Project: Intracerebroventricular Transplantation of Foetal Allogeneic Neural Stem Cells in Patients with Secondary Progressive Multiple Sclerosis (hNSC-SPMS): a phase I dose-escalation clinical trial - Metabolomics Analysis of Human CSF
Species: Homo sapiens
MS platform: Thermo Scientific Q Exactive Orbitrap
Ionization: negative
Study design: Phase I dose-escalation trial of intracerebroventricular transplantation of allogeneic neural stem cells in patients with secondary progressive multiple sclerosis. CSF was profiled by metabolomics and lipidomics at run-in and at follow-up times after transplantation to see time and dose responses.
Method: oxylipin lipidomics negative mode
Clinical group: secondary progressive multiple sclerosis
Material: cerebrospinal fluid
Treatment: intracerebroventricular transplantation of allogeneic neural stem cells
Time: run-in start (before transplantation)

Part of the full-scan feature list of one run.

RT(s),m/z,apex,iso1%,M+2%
319,162.893,5.7e4,-,-
319,599.113,1.7e5,-,-
319,185.118,5.8e4,-,-
320,567.089,3.3e5,42,-
320,575.071,1.5e5,-,-
320,390.077,1.2e5,-,-
320,660.028,4.7e4,-,-
320,433.011,1.1e5,40,-
320,595.102,1.0e5,-,-
320,651.087,8.4e4,-,-
320,720.447,5.5e4,-,-
320,127.037,2.1e4,-,-
320,451.023,4.7e4,-,-
320,227.165,4.0e4,-,-
320,141.066,3.5e4,-,-
320,517.031,3.4e4,-,-
320,299.259,5.0e4,-,-
320,151.050,3.8e4,-,-
320,433.103,3.4e4,-,-
320,108.044,2.9e4,-,-
321,311.099,5.4e4,-,-
321,123.055,3.9e4,-,-
321,137.071,3.9e4,-,-
321,437.080,3.1e4,-,-
321,127.039,2.8e4,-,-
321,161.893,2.8e4,-,-
321,181.098,2.6e4,-,-
321,125.034,2.6e4,-,-
321,491.359,2.3e4,-,-
321,139.050,2.1e4,-,-
321,133.040,2.0e4,-,-
321,300.026,2.8e5,-,-
321,301.023,2.2e5,-,-
321,222.683,1.2e5,-,-
321,607.470,7.9e4,51,-
321,171.027,6.4e4,-,-
321,218.982,3.3e4,-,-
321,327.180,2.4e4,-,-
321,183.077,2.2e4,-,-
321,432.033,5.7e4,-,-
321,557.059,5.1e4,52,72
321,731.068,4.7e4,-,-
322,733.066,2.7e4,-,-
322,249.978,2.3e4,-,-
322,489.278,4.2e4,-,-
322,659.082,2.8e4,58,-
322,568.362,2.8e4,-,-
322,164.895,2.2e4,-,-
323,107.024,2.3e4,-,-
323,238.677,5.8e4,-,-
323,259.119,2.2e4,-,-
323,589.087,2.7e5,47,59
323,391.020,2.1e5,22,22
323,531.046,1.6e5,35,26
323,553.109,1.3e5,46,34
323,433.066,8.9e4,25,-
323,659.027,8.8e4,-,-
323,467.053,7.1e4,27,-
323,318.980,6.3e4,-,-
323,437.025,6.1e4,32,-
323,643.142,6.0e4,53,55
323,535.098,5.4e4,51,50
323,491.090,4.9e4,-,-
323,453.163,4.1e4,35,-
323,527.020,3.9e4,37,-
323,636.389,3.7e4,-,-
323,616.105,3.6e4,-,-
323,361.027,3.1e4,-,-
323,204.940,2.5e4,-,-
324,667.048,2.2e5,58,39
324,418.958,1.5e5,28,22
324,689.093,1.1e5,46,34
324,713.053,1.0e5,52,41
324,662.056,5.3e4,63,-
324,735.035,4.3e4,-,-
324,703.025,3.1e4,56,63
324,525.079,3.0e4,-,-
324,576.997,2.9e4,-,-
324,689.030,2.8e4,-,-
324,479.072,2.6e4,-,-
324,759.044,7.6e4,63,62
324,643.086,2.2e4,54,-
324,134.035,2.1e4,-,-
325,497.093,1.3e5,40,42
325,168.102,2.2e4,-,-
325,439.283,6.9e4,23,37
326,156.894,3.5e4,-,-
326,774.096,2.9e4,63,-
326,649.089,1.8e5,65,67
326,433.011,1.5e5,47,23
326,271.228,1.2e5,13,-
326,113.071,1.1e5,-,-
326,451.023,1.1e5,37,20
326,591.050,4.3e4,46,32
326,505.051,4.3e4,-,-
326,773.095,3.2e4,-,-
326,569.068,3.1e4,55,45
326,506.051,2.5e4,43,-
326,676.109,2.5e4,-,-
327,595.102,2.4e5,55,32
327,493.070,1.1e5,40,27
327,659.402,4.6e4,37,-
327,573.090,3.4e4,52,70
327,537.114,3.0e4,-,-
327,369.301,2.6e4,-,-
327,515.052,2.0e4,-,-
328,541.142,2.4e4,-,-
329,490.997,1.9e5,47,29
329,739.088,1.5e5,60,46
329,717.106,1.4e5,53,46
329,734.096,9.8e4,68,51
329,761.132,6.6e4,-,-
329,641.107,3.8e4,61,35
329,755.133,3.3e4,70,44
329,763.131,3.0e4,50,-
329,785.093,2.6e4,76,60
329,649.035,8.9e4,53,44
329,233.028,4.1e4,-,-
329,307.047,3.6e4,-,-
329,654.459,2.4e4,-,-
329,721.129,2.0e5,-,-
329,723.127,1.8e5,52,26
329,722.130,1.5e5,-,-
329,240.064,9.7e4,-,-
329,159.009,3.7e4,-,-
330,568.362,1.6e5,30,-
330,597.080,4.3e4,59,28
330,685.418,4.2e4,45,-
330,433.332,2.6e4,-,-
330,775.185,2.3e4,72,-
330,295.189,3.8e4,-,-
330,666.399,3.5e4,41,-
330,787.052,2.1e4,-,-
330,359.011,2.1e4,-,-
331,112.984,3.2e5,-,-
331,327.233,2.7e5,24,-
331,659.027,1.5e5,50,46
331,731.067,1.1e5,67,48
331,227.201,1.0e5,20,-
331,357.014,1.0e5,-,-
331,613.542,6.1e4,47,-
331,351.252,5.9e4,20,-
331,691.428,5.8e4,35,-
331,475.160,4.1e4,-,-
331,241.217,3.8e4,-,-
331,143.045,3.6e4,-,-
331,395.220,3.4e4,-,-
331,156.980,3.3e4,-,-
331,557.479,2.8e4,-,-
331,343.053,2.6e4,-,-
331,393.172,2.5e4,-,-
331,411.196,2.5e4,-,-
331,469.161,2.4e4,-,-
331,129.975,2.3e4,-,-
331,785.054,2.2e4,-,-
331,749.077,2.2e4,52,57
331,283.264,3.0e5,21,-
331,115.919,2.0e5,-,-
331,585.510,9.8e4,44,-
331,323.221,9.2e4,19,-
331,474.192,6.7e4,22,-
331,171.102,6.1e4,-,-
331,643.086,4.8e4,45,-
331,281.249,4.3e4,-,-
331,299.259,3.7e4,-,-
331,429.195,3.4e4,-,-
331,191.019,3.2e4,-,-
331,316.948,3.1e4,-,-
331,470.198,3.0e4,-,-
331,472.161,3.0e4,-,-
331,504.151,2.7e4,-,-
331,667.534,2.4e4,-,-
331,116.920,2.4e4,-,-
331,159.102,2.4e4,-,-
331,501.151,2.2e4,-,-
331,477.162,2.1e4,-,-
332,473.283,3.3e5,-,-
332,583.028,2.6e4,-,-
332,352.286,2.4e4,-,-
332,297.244,9.1e4,21,-
332,655.069,5.3e4,61,-
332,443.302,2.2e4,-,-
332,358.993,2.0e4,-,-
332,613.076,2.4e5,56,43
332,431.033,1.7e5,34,-
332,649.054,6.5e4,50,79
332,659.082,3.9e4,-,-
332,302.023,3.8e4,-,-
332,717.444,3.6e4,39,-
332,153.102,2.3e4,-,-
333,301.023,3.4e5,-,-
333,282.995,8.8e4,-,-
333,692.453,2.2e4,-,-
334,755.133,4.3e4,52,47
334,490.996,2.3e5,41,26
334,557.060,1.8e5,50,76
334,739.088,1.5e5,57,38
334,785.093,9.5e4,65,42
334,649.035,5.8e4,51,-
334,387.097,4.9e4,32,-
